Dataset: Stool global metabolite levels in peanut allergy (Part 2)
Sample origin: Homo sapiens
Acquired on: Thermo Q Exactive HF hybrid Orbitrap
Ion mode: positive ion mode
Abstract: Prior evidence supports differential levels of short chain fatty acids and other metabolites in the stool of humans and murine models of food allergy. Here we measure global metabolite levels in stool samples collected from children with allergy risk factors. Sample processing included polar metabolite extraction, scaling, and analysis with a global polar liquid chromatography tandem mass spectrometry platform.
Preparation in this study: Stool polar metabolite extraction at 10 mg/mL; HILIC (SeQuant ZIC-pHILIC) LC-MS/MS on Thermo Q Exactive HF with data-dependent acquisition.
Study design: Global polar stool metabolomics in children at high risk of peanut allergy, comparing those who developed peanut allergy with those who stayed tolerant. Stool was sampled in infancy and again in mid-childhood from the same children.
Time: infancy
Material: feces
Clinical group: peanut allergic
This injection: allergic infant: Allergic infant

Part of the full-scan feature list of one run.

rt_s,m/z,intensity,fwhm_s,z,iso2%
356,314.0902,1.5e5,43,-,-
356,139.0183,1.1e5,21,-,-
356,237.1151,1.0e5,20,-,-
356,247.1301,1.0e5,4,-,-
356,196.0973,1.0e5,22,-,-
357,90.0556,4.8e5,21,-,-
357,330.1196,2.0e5,42,1,-
357,215.0533,1.0e5,19,-,-
357,243.0852,9.8e4,23,-,-
357,188.1279,8.9e4,8,-,-
358,308.1352,2.9e5,23,-,-
358,204.1062,2.6e5,28,-,-
358,213.0762,2.4e5,31,-,-
358,203.0921,1.9e5,25,-,-
358,258.0963,1.5e5,21,-,-
358,213.0873,1.4e5,19,-,-
358,100.0400,1.2e5,17,-,-
358,331.1956,1.1e5,50,-,-
358,203.1393,9.6e4,6,-,-
358,234.0984,9.3e4,24,-,-
358,201.0763,9.2e4,32,-,-
360,229.1187,1.8e5,34,-,-
360,129.0551,1.4e5,9,-,-
360,195.0767,1.2e5,29,-,-
360,86.0970,1.2e5,38,-,-
360,288.1788,9.3e4,20,-,-
360,396.1638,9.0e4,39,-,-
361,272.1136,3.2e5,21,1,-
361,221.0961,1.3e5,12,-,-
361,111.0557,9.2e4,27,-,-
363,272.1112,2.8e5,23,1,-
363,134.0273,2.5e5,26,-,-
363,219.0864,1.6e5,25,-,-
363,256.1167,1.5e5,29,-,-
363,186.1129,1.4e5,23,-,-
363,334.1115,1.2e5,38,-,-
364,236.1839,3.9e5,59,-,-
364,197.0923,1.9e5,30,-,-
364,295.1163,1.9e5,23,-,-
364,144.0659,1.8e5,21,-,-
